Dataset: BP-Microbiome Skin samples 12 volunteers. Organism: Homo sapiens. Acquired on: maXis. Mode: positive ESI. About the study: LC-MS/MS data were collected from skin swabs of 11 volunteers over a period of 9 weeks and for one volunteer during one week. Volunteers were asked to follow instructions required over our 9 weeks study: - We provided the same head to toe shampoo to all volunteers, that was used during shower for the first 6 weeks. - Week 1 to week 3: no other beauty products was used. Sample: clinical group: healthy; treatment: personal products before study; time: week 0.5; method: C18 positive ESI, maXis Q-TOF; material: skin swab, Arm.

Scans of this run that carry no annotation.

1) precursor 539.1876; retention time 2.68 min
(133.0465 40.43); (161.0180 36.04); (181.0562 39.70)
(190.0495 40.43); (203.0690 48.54); (211.0757 38.96)
(235.0633 36.77); (266.0857 32.35); (267.1536 47.07)
(297.1596 31.62); (306.0563 50.73); (311.0533 33.81)
(332.1193 40.43); (335.1367 32.35); (341.9657 42.65)
(353.0981 35.30); (375.2351 33.81); (451.5157 50.00)
(479.1335 36.04); (492.1532 33.08); (494.7100 33.81)
(539.1913 100.00)

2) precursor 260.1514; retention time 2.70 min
(104.0674 43.36); (128.9781 16.81); (149.1396 56.64)
(151.1174 35.40); (167.1162 40.70); (202.1098 43.36)
(207.1001 30.08); (209.1566 55.76); (225.0979 15.93)
(225.1635 27.44); (227.1666 100.00); (228.8897 18.58)
(234.0160 50.44); (238.1946 27.44); (241.1306 23.01)
(243.1227 46.02); (243.1568 23.01)

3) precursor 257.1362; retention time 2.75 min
(97.0650 16.76); (99.0809 20.81); (127.0348 13.87)
(135.0836 17.63); (141.0869 10.41); (153.0936 18.21)
(157.0894 13.87); (159.0564 11.85); (163.1185 17.92)
(167.1111 13.87); (179.1389 9.54); (194.0801 16.19)
(203.1484 11.27); (213.1139 10.41); (222.1224 10.98)
(223.1724 14.16); (233.8671 20.81); (235.0695 16.48)
(239.0915 16.76); (239.1366 19.08); (240.1470 15.03)
(257.1378 100.00)

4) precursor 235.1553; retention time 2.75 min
(97.0650 36.82); (97.1013 45.41); (107.0870 59.52)
(113.0593 29.44); (116.1129 38.65); (125.0976 38.04)
(137.0965 18.41); (143.1069 100.00); (144.1351 15.95)
(155.0752 35.57); (159.0840 40.50); (165.0947 35.57)
(173.1133 19.02); (179.1069 35.57); (201.1586 37.43)
(202.1523 31.30); (217.0614 37.43); (217.1426 74.85)
(218.1468 22.71); (219.0959 20.86); (219.1253 33.13)

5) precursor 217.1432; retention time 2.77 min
(95.0508 52.19); (98.1058 49.58); (109.0621 57.38)
(137.0569 55.64); (159.0814 37.40); (162.0286 46.97)
(163.0779 40.88); (164.1255 19.13); (177.0139 32.17)
(181.0811 48.71); (186.0693 33.91); (189.0968 62.60)
(199.1027 33.91); (199.1336 46.97); (201.0846 38.27)
(201.1134 13.91); (203.0634 15.65); (204.0646 46.97)
(217.1463 100.00)

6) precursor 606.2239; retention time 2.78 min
(167.0712 18.48); (185.0890 17.11); (257.1312 17.81)
(260.9065 22.59); (267.1569 18.83); (267.8592 18.15)
(277.0896 21.57); (297.1460 18.83); (309.0161 21.22)
(323.1541 17.11); (343.0695 19.18); (353.1989 18.83)
(363.1234 18.48); (368.0686 16.78); (417.1642 16.78)
(470.0821 19.52); (496.4802 23.63); (506.1835 17.46)
(566.7301 17.81); (590.2071 26.02); (601.3018 19.85)
(606.2222 100.00)

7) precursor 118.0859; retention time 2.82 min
(107.5168 35.55); (118.0868 100.00)

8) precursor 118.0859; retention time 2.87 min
(80.9464 24.73); (102.0533 18.18); (118.0844 100.00)

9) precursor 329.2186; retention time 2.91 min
(91.0560 36.33); (95.0833 54.69); (112.0848 24.78)
(126.1000 26.93); (149.0613 49.56); (155.0703 32.47)
(155.1070 38.89); (158.0976 29.49); (167.0829 24.35)
(175.0359 22.64); (175.1220 31.20); (193.1120 30.76)
(210.0719 26.93); (218.9547 26.49); (237.1105 23.07)
(238.0874 28.20); (250.1975 23.93); (283.1417 27.34)
(287.1282 23.07); (299.0819 24.78); (313.1465 41.46)
(329.2177 100.00)

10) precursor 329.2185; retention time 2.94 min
(95.0853 47.61); (98.9761 39.67); (99.0434 38.89)
(147.1098 44.43); (149.0607 100.00); (149.0748 57.96)
(151.0407 95.21); (181.0571 50.78); (181.0919 46.83)
(181.1187 50.78); (182.0777 48.41); (193.0900 41.26)
(193.1646 48.41); (203.0522 46.83); (206.0432 43.65)
(243.1198 54.79); (265.1430 40.48); (285.1151 42.07)
(295.1448 46.83); (296.1634 39.67); (311.1060 42.07)
(311.2253 39.67)

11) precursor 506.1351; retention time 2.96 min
(133.1039 44.33); (134.1011 44.33); (140.0710 48.12)
(143.1059 41.51); (178.1638 39.64); (191.1444 49.06)
(209.1530 77.34); (210.1563 48.12); (261.1764 55.67)
(265.1527 67.00); (267.1472 42.45); (335.0859 39.64)
(358.1442 50.00); (366.0692 60.36); (402.1211 51.88)
(415.3109 49.06); (420.1907 52.82); (426.2105 51.88)
(444.1707 50.00); (447.1209 51.88); (487.2352 54.73)
(506.1353 100.00)

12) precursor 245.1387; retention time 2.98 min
(90.0836 10.94); (93.0684 39.06); (97.1022 42.19)
(99.0434 39.84); (122.1533 45.31); (125.0963 40.62)
(126.0933 14.84); (165.1229 28.12); (167.1086 34.38)
(171.0997 37.50); (189.1118 57.03); (198.1139 35.16)
(205.0399 32.03); (205.0769 49.22); (209.1521 52.34)
(213.0849 44.53); (227.1311 60.16); (229.1335 53.12)
(238.1089 14.84); (245.1349 100.00)

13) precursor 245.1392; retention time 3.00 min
(82.9421 46.70); (98.1058 36.84); (109.0642 30.93)
(125.0597 32.23); (125.0975 32.23); (141.0893 14.48)
(147.8945 37.50); (153.0568 35.52); (171.0922 18.42)
(191.1144 27.64); (206.0574 16.44); (207.9566 3.95)
(211.0931 8.55); (211.1364 28.96); (215.0745 42.11)
(224.0733 38.82); (227.1255 58.54); (228.0695 39.48)
(245.1420 100.00)

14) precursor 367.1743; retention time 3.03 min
(98.0704 53.03); (113.0572 30.44); (114.8759 24.35)
(155.0306 43.48); (163.1135 100.00); (167.0726 49.56)
(177.0907 33.03); (186.1073 28.69); (198.0663 44.34)
(229.1847 35.64); (233.1805 53.03); (239.1315 46.09)
(273.1494 13.05); (280.7051 14.78); (321.1188 5.22)
(328.0814 45.21); (331.1420 35.64); (332.1267 46.09)
(349.1794 40.87); (351.1956 53.91); (365.1323 42.60)
(365.1987 27.83)

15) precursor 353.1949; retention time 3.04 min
(84.9108 26.44); (132.1057 35.47); (153.0494 36.77)
(181.0571 32.25); (216.0872 61.28); (220.1211 22.58)
(249.0323 32.25); (252.0720 24.51); (268.1098 25.81)
(277.0500 31.62); (283.1618 41.28); (291.1725 30.96)
(292.2285 32.25); (293.1365 38.72); (305.0973 21.94)
(305.2223 33.54); (306.1955 23.23); (314.1358 36.77)
(333.0403 27.10); (337.1925 41.94); (351.1893 36.77)
(353.1946 100.00)

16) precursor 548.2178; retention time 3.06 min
(93.0684 23.64); (110.0610 29.06); (115.9588 25.12)
(152.0428 29.56); (183.0985 26.11); (189.0944 26.61)
(227.1548 24.13); (267.1528 44.84); (268.1588 25.12)
(275.0815 27.58); (287.0893 23.16); (289.1003 32.51)
(302.1669 27.58); (316.0839 31.04); (351.1772 24.13)
(407.1397 35.48); (417.1077 30.55); (433.1376 34.98)
(451.1276 26.11); (454.9102 25.62); (540.2656 23.64)
(548.2179 100.00)

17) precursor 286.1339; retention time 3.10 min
(119.0858 49.48); (135.0882 81.72); (137.0105 69.93)
(139.0752 56.99); (142.0828 44.11); (151.0736 52.70)
(169.1191 41.93); (173.1290 63.44); (175.0814 70.98)
(195.0729 55.95); (199.1786 47.33); (202.1127 39.79)
(204.1073 48.40); (205.1139 74.23); (208.1057 55.95)
(250.1221 69.93); (251.1250 100.00); (251.1701 59.14)
(267.1147 59.14); (267.2025 61.29); (269.1395 39.79)
(269.2518 52.70)

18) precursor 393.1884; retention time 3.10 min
(86.0947 29.66); (99.0809 26.32); (123.0407 26.32)
(125.0930 25.83); (129.9689 20.57); (155.0752 22.01)
(167.0350 34.94); (199.0579 20.09); (207.1003 21.53)
(213.1778 23.45); (220.1034 28.22); (223.0894 22.96)
(240.0085 20.09); (241.1061 34.94); (250.0875 22.49)
(268.1685 20.57); (299.1644 22.01); (319.0880 28.71)
(347.0726 25.37); (370.2077 21.53); (391.2331 30.62)
(393.1911 100.00)

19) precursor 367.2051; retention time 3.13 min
(87.0714 29.91); (121.0396 26.81); (124.1631 22.17)
(153.1010 25.27); (161.0962 34.55); (189.0860 25.78)
(192.0719 23.19); (203.1711 20.62); (212.0936 31.45)
(218.1318 38.13); (221.0777 20.10); (236.1395 45.36)
(237.1388 51.03); (242.1567 20.62); (259.2331 24.23)
(289.0934 29.37); (325.1641 34.01); (349.1785 45.87)
(350.1644 21.13); (365.1512 23.19); (365.1910 43.31)
(367.2070 100.00)

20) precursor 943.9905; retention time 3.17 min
(191.0621 27.42); (213.9825 30.30); (225.1726 31.42)
(260.1044 24.00); (283.0614 24.57); (293.0276 28.00)
(348.7003 33.72); (375.1466 28.00); (423.0316 29.15)
(545.1789 24.00); (566.1340 25.15); (579.1063 26.86)
(580.1879 25.71); (610.4669 34.28); (626.0817 38.28)
(689.0717 24.00); (783.1467 32.01); (789.7529 34.86)
(829.7272 33.15); (901.2850 25.71); (932.2646 25.15)
(943.9912 100.00)

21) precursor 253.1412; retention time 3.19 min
(93.0760 66.21); (137.0592 33.79); (153.0936 38.53)
(195.0839 19.59); (201.0908 30.40); (209.0817 50.00)
(209.1248 29.05); (227.1127 43.92); (235.0816 28.37)
(235.1351 43.92); (238.0290 13.51); (253.1426 100.00)

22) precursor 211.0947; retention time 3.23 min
(85.0666 37.26); (107.0844 33.33); (109.0974 13.07)
(135.1159 29.42); (153.0857 38.57); (159.0314 39.21)
(164.9084 20.91); (166.1232 38.57); (176.1080 30.71)
(182.0857 28.10); (188.8456 32.69); (193.0098 18.96)
(193.1562 26.15); (195.1232 100.00); (199.0916 42.48)
(211.0912 66.65)

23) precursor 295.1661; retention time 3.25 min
(97.1045 9.33); (121.0369 32.64); (139.1139 9.64)
(150.1026 9.33); (152.0721 7.88); (177.0933 8.68)
(193.1175 6.27); (195.1061 7.88); (201.0852 7.56)
(209.1450 8.52); (211.1305 7.88); (221.1132 7.07)
(235.1273 8.36); (270.9786 6.59); (277.1567 31.67)
(278.1702 11.10); (285.1187 13.34); (290.8977 9.00)
(291.0198 9.00); (292.0992 9.64); (293.2011 8.84)
(295.1662 100.00)

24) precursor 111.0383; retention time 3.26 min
(90.5275 42.75); (98.5099 100.00); (99.0136 33.96)
(99.5303 42.75); (100.5287 38.99)

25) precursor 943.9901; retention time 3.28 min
(80.9500 21.80); (261.1282 20.07); (321.0940 18.33)
(427.1550 17.99); (468.2437 16.61); (517.2054 17.65)
(557.2720 16.96); (567.0522 21.45); (616.1484 17.99)
(620.9343 18.69); (621.2217 17.30); (654.1962 16.26)
(690.6070 15.22); (782.5351 16.96); (783.0413 26.98)
(790.1890 19.03); (827.1298 17.99); (848.2338 16.61)
(876.3406 22.84); (877.0411 17.99); (891.0376 20.76)
(943.9880 100.00)

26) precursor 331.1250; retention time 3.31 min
(85.0428 26.15); (127.0730 24.32); (133.0634 29.35)
(149.0604 100.00); (150.0625 24.77); (152.0428 24.32)
(159.1306 29.81); (177.1357 23.39); (193.1259 28.91)
(211.0737 24.77); (211.1292 27.51); (223.1132 38.99)
(253.0862 29.81); (259.1756 30.74); (261.1251 22.94)
(277.1825 23.39); (279.8499 23.39); (297.1711 33.03)
(298.1373 23.85); (311.1902 34.86); (320.0867 30.27)
(331.1226 54.59)

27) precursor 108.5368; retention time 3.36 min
(87.0027 52.39); (90.9460 43.65); (97.5120 46.04)
(98.5076 100.00)

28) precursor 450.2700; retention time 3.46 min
(179.1043 62.11); (186.1344 68.16); (191.1418 86.38)
(237.1466 65.14); (255.1428 60.60); (256.0867 59.08)
(260.1396 75.78); (297.1837 81.84); (307.1947 86.38)
(310.1284 74.22); (331.1258 66.65); (337.1049 86.38)
(339.0422 56.05); (356.8962 87.89); (359.2925 74.22)
(389.2459 60.60); (391.2173 87.89); (395.1987 100.00)
(410.9228 56.05); (425.1933 60.60); (433.2325 57.57)
(448.2354 72.71)

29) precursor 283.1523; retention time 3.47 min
(99.0473 42.46); (100.0788 46.58); (107.0452 26.71)
(113.0910 24.66); (143.1106 44.53); (189.0860 50.00)
(205.1252 13.70); (230.1155 4.11); (246.0983 23.97)
(265.0231 23.29); (265.1494 44.53); (283.1483 100.00)

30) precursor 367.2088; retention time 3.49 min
(99.0414 21.57); (101.0576 27.93); (121.0375 19.60)
(140.0733 27.93); (173.1525 23.54); (176.0816 20.59)
(183.0769 33.81); (208.0999 31.37); (233.1138 21.57)
(233.1502 22.55); (245.1387 27.93); (251.1259 31.86)
(265.1591 31.37); (267.1569 25.00); (283.0547 26.95)
(309.1525 24.51); (348.1660 21.57); (349.2007 35.30)
(351.2888 32.35); (365.1863 52.44); (365.2708 27.93)
(367.2039 100.00)

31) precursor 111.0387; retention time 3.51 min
(79.0156 50.83); (87.0041 100.00); (88.0238 64.99)
(91.0276 57.52); (96.0071 60.84); (97.0284 93.31)
(99.0118 59.18); (111.0412 74.17)

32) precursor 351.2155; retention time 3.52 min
(109.0600 13.12); (117.0552 26.56); (152.1040 13.12)
(157.9577 14.69); (168.1046 12.19); (172.1025 13.44)
(175.1095 13.12); (187.1094 12.50); (207.1374 13.75)
(218.0907 11.88); (235.0923 22.19); (266.9068 15.00)
(277.1128 19.37); (286.2343 15.00); (289.1407 15.00)
(293.1841 16.87); (307.1529 13.75); (315.1831 14.06)
(331.2196 19.07); (333.3051 15.00); (343.1542 15.94)
(351.2112 100.00)

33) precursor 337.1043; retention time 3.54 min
(107.0823 49.56); (121.0987 33.62); (125.0352 67.24)
(135.1136 55.76); (177.1304 46.90); (188.9194 50.44)
(206.9229 31.86); (224.1774 74.32); (249.2676 25.66)
(269.1720 41.60); (271.7679 46.90); (279.1618 38.94)
(285.1825 39.82); (292.9902 39.82); (293.9540 42.48)
(301.1206 8.85); (304.8924 15.04); (317.1803 21.24)
(320.2964 60.16); (337.1003 100.00)

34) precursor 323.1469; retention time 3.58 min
(98.9721 11.88); (101.0556 8.32); (138.0642 10.02)
(139.0798 9.17); (179.0670 9.17); (185.1187 9.84)
(193.1258 9.51); (197.0826 7.30); (209.1163 7.47)
(219.1371 7.30); (231.1873 7.98); (235.1121 13.76)
(248.1640 9.51); (253.1778 7.64); (299.0852 13.07)
(302.1287 9.68); (303.1973 9.51); (306.2059 7.47)
(307.1550 8.49); (321.1295 7.47); (321.1728 9.00)
(323.1477 100.00)

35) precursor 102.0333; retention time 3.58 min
(79.0174 15.21); (88.0225 100.00); (97.0257 30.42)
(97.0904 5.32)

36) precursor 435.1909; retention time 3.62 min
(121.0398 56.45); (127.0774 32.52); (139.0488 34.35)
(150.0271 28.83); (151.0393 34.35); (181.0785 34.96)
(215.1269 34.35); (231.1178 30.05); (235.0911 34.96)
(237.0793 29.44); (241.1060 32.52); (266.9328 30.66)
(283.1417 33.13); (289.1374 29.44); (364.2116 36.21)
(384.2497 32.52); (417.2260 36.21); (419.1881 30.66)
(420.2396 32.52); (420.8633 33.13); (433.1816 32.52)
(435.1884 100.00)

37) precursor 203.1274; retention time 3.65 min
(152.9903 50.88); (163.1083 49.10); (169.1267 65.19)
(184.1220 100.00); (185.1160 34.81); (185.1539 40.19)
(186.9544 38.40); (187.0903 28.56); (192.1518 43.75)
(196.9877 63.38)

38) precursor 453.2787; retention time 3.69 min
(133.0831 63.96); (140.0733 54.05); (168.0736 48.66)
(177.1065 53.17); (209.0789 43.24); (235.8748 37.84)
(244.0349 36.94); (247.1503 44.14); (297.9003 53.17)
(309.1349 38.75); (321.3788 54.05); (338.1129 41.43)
(393.8719 36.94); (399.7207 52.25); (418.2084 57.67)
(427.2000 42.33); (431.1041 39.65); (433.2241 39.65)
(434.2219 63.09); (451.1991 42.33); (451.2686 100.00)
(453.2738 72.95)

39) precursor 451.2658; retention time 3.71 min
(107.0474 82.96); (133.0947 39.26); (151.0712 43.70)
(167.0727 50.39); (178.1346 37.77); (187.0633 63.72)
(239.0855 38.53); (274.1295 44.43); (307.1745 54.83)
(308.1607 39.99); (331.1385 43.70); (351.2480 54.05)
(356.1531 45.92); (361.1784 38.53); (396.4725 39.99)
(397.2192 38.53); (412.2096 46.66); (433.1955 39.99)
(434.6532 51.12); (449.2439 97.02); (449.3096 41.48)
(451.2631 100.00)

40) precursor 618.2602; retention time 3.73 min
(137.1315 76.22); (140.0687 52.49); (163.0780 47.53)
(181.0491 49.51); (183.1012 64.36); (197.0437 51.46)
(236.0887 56.45); (289.1815 49.51); (296.1189 51.46)
(296.1942 56.45); (310.0831 58.40); (387.1780 43.55)
(392.1302 54.44); (437.0935 43.55); (443.2704 54.44)
(447.1294 71.29); (560.3878 67.33); (578.3318 56.45)
(583.3145 66.36); (615.2383 85.16); (616.2484 51.46)
(618.2653 100.00)

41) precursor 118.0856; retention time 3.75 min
(118.0337 32.28); (118.0510 13.93); (118.0871 100.00)
(118.1050 23.41)

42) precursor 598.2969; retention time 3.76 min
(121.0637 13.67); (155.1073 15.82); (181.0872 15.01)
(183.0984 15.01); (184.0735 100.00); (186.0802 16.09)
(187.1094 16.63); (233.0834 21.72); (248.1483 20.10)
(249.0856 14.21); (251.1354 20.10); (259.0858 14.21)
(275.1407 15.28); (281.1148 14.48); (283.1885 19.57)
(298.6763 20.64); (337.0976 15.01); (550.1615 13.94)
(580.3556 13.67); (595.2579 16.09); (596.2672 16.36)
(596.3472 13.94)

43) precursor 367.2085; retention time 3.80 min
(95.0931 33.62); (99.0414 42.24); (109.0975 56.05)
(140.0664 35.35); (145.0962 55.18); (149.0939 37.94)
(183.1044 55.18); (187.1095 32.76); (217.1319 33.62)
(239.0241 54.30); (241.1494 32.76); (270.1385 53.47)
(275.1673 38.79); (297.1907 32.76); (307.1496 34.47)
(309.2471 40.53); (313.2136 33.62); (329.1375 36.21)
(331.1939 100.00); (333.0369 37.06); (349.1833 51.71)
(365.2293 40.53)

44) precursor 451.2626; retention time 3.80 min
(156.0770 77.26); (169.0881 86.37); (172.1053 81.84)
(173.0951 75.75); (174.1508 72.74); (177.1120 100.00)
(185.1324 90.95); (249.1077 63.63); (253.2001 77.26)
(291.1558 69.72); (311.0887 65.14); (353.1881 59.11)
(391.2058 75.75); (405.1567 63.63); (409.1295 66.70)
(413.2193 68.21); (415.2301 62.12); (419.2135 65.14)
(433.2328 83.35); (433.2908 71.23); (449.2029 63.63)
(449.3855 75.75)

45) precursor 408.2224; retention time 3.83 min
(119.0902 86.75); (173.0899 57.36); (181.0866 54.43)
(189.1217 60.32); (209.1567 70.57); (227.1309 70.57)
(233.1594 69.11); (246.0454 75.03); (249.1736 100.00)
(251.1293 58.85); (270.9985 44.11); (271.1425 30.89)
(281.1317 79.43); (291.1523 63.25); (335.8689 69.11)
(347.1876 38.25); (351.1735 30.89); (373.1946 58.85)
(387.0255 66.18); (389.1913 51.47); (389.3286 67.64)

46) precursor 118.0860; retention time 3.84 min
(90.8949 9.81); (118.0862 100.00)

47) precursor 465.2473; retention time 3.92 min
(116.0786 57.67); (125.0952 64.70); (137.0593 58.84)
(139.0611 79.98); (143.0107 85.89); (151.0784 82.37)
(167.0712 62.35); (191.0291 69.43); (208.1429 56.49)
(213.1168 89.40); (227.1277 68.21); (239.0915 89.40)
(249.1546 92.92); (349.1941 61.18); (357.1891 56.49)
(380.2347 76.46); (410.1011 61.18); (429.2474 52.93)
(430.2482 69.43); (445.3150 74.12); (463.2288 71.78)
(465.2466 100.00)

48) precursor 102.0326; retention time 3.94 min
(88.0200 36.13); (99.5306 100.00)

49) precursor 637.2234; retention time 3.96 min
(97.1080 40.50); (113.0635 37.18); (131.0886 48.75)
(167.0700 57.86); (191.1060 46.29); (204.1413 37.18)
(213.1226 53.71); (351.1844 42.14); (371.1720 42.97)
(383.1670 43.80); (408.0866 38.84); (423.2115 42.14)
(425.5130 37.18); (448.3069 47.12); (451.2117 39.67)
(460.1401 37.18); (462.2661 42.97); (510.2393 42.97)
(544.3019 39.67); (616.2468 59.52); (635.3178 42.97)
(637.2321 100.00)

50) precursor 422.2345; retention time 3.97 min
(102.0714 54.56); (114.0931 41.68); (123.0822 36.36)
(176.1501 34.85); (197.1161 43.19); (199.1097 55.29)
(200.0970 39.41); (212.8034 42.44); (213.1022 39.41)
(221.0895 35.60); (228.1371 41.68); (245.1338 68.18)
(246.1450 47.73); (249.1326 39.41); (256.1026 39.41)
(289.1711 37.87); (334.1367 51.51); (336.9260 37.12)
(363.2295 35.60); (367.2529 36.36); (386.2278 37.12)
(387.2024 100.00)

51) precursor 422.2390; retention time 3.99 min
(119.0554 49.44); (125.0996 33.15); (159.1241 41.58)
(170.0899 34.84); (187.0931 33.15); (194.9673 33.72)
(203.1467 39.89); (213.1100 100.00); (217.1459 46.07)
(218.1465 39.33); (231.1239 70.21); (243.1217 60.11)
(246.1388 30.35); (259.1658 35.40); (265.1058 36.52)
(288.9244 37.65); (295.1515 34.28); (338.1021 29.79)
(386.2279 34.28); (387.1982 76.42); (400.8782 30.35)
(405.2851 30.35)

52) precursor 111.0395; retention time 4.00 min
(87.0028 100.00); (97.0278 95.16); (102.0333 64.52)
(105.0146 24.19)

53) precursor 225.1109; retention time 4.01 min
(116.0573 81.54); (131.0841 67.68); (131.9733 58.48)
(139.1151 84.59); (141.9596 55.38); (151.1127 89.24)
(154.0273 100.00); (165.0488 44.62); (184.9863 55.38)
(185.1377 56.93); (207.0602 26.16)

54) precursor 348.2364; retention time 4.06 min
(90.9764 77.93); (165.0642 79.39); (173.1187 69.14)
(187.1585 47.07); (188.1252 58.84); (193.1204 51.46)
(205.1539 48.54); (251.2018 75.00); (267.1604 69.14)
(278.1896 100.00); (291.1863 50.00); (293.1810 76.46)
(303.0799 75.00); (305.9488 35.30); (312.2222 58.84)
(328.2221 60.30); (329.2133 79.39); (330.8999 63.23)
(346.1697 30.88)

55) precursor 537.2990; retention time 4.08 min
(102.0694 71.70); (133.0855 100.00); (144.0754 76.74)
(219.1342 50.49); (254.1435 64.64); (261.1571 50.49)
(334.1695 56.54); (346.9023 50.49); (347.1318 53.53)
(350.9610 53.53); (355.1033 56.54); (388.1290 58.57)
(404.8364 57.58); (407.2278 59.61); (422.2634 77.78)
(437.2846 62.62); (483.3070 68.69); (487.3010 50.49)
(500.2971 51.51); (516.9251 50.49); (530.5734 51.51)
(535.2777 98.96)

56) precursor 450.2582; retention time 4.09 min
(125.0596 57.14); (137.0942 54.54); (140.0639 46.73)
(193.1176 70.13); (217.1406 67.52); (224.0078 66.22)
(242.8967 64.92); (247.1348 48.03); (295.2130 63.62)
(296.1565 62.32); (331.1456 75.30); (335.1779 57.14)
(365.1569 61.01); (387.9880 55.84); (391.2052 55.84)
(397.2208 58.44); (405.0204 71.43); (413.0493 66.22)
(415.2362 100.00); (417.2618 62.32); (434.2511 74.03)
(435.2370 51.94)

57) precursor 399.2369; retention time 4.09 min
(99.0394 18.54); (125.1063 21.81); (140.0710 27.64)
(149.1348 16.72); (153.0862 16.37); (234.0586 20.73)
(241.1955 16.37); (242.1474 26.90); (245.1107 22.55)
(267.1569 25.83); (273.1526 16.72); (305.1736 19.64)
(322.0920 17.46); (324.8128 22.91); (331.2323 25.46)
(353.2476 24.73); (366.2365 21.46); (383.2410 17.09)
(383.4006 20.73); (397.1732 23.63); (397.3277 16.72)
(399.2345 100.00)

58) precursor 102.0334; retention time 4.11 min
(88.0256 48.49); (88.5149 41.67); (90.5218 42.43)
(97.0258 100.00)

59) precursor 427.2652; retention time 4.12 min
(95.0523 73.06); (109.0642 74.35); (135.0800 97.41)
(140.0898 92.29); (177.0881 58.97); (179.1017 88.40)
(183.0957 57.67); (191.1418 71.76); (207.0459 64.09)
(224.1298 67.94); (229.0824 75.65); (269.1427 100.00)
(277.2055 73.06); (278.1430 74.35); (300.1038 65.35)
(313.1712 60.23); (314.0971 71.76); (366.1985 60.23)
(370.2229 64.09); (392.9888 85.88); (395.1948 69.20)
(413.2918 66.64)

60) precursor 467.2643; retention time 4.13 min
(95.0833 41.38); (121.0419 59.47); (125.0863 68.12)
(172.1260 47.41); (197.9600 56.05); (240.2087 66.36)
(249.1295 43.97); (251.1253 68.12); (251.1890 45.68)
(252.1541 69.82); (280.1591 52.59); (293.1740 44.82)
(303.0590 47.41); (313.1536 43.97); (347.1763 43.12)
(395.2343 57.76); (416.2554 42.24); (425.1441 48.27)
(435.1339 43.12); (465.2443 69.82); (465.2864 56.88)
(467.2669 100.00)
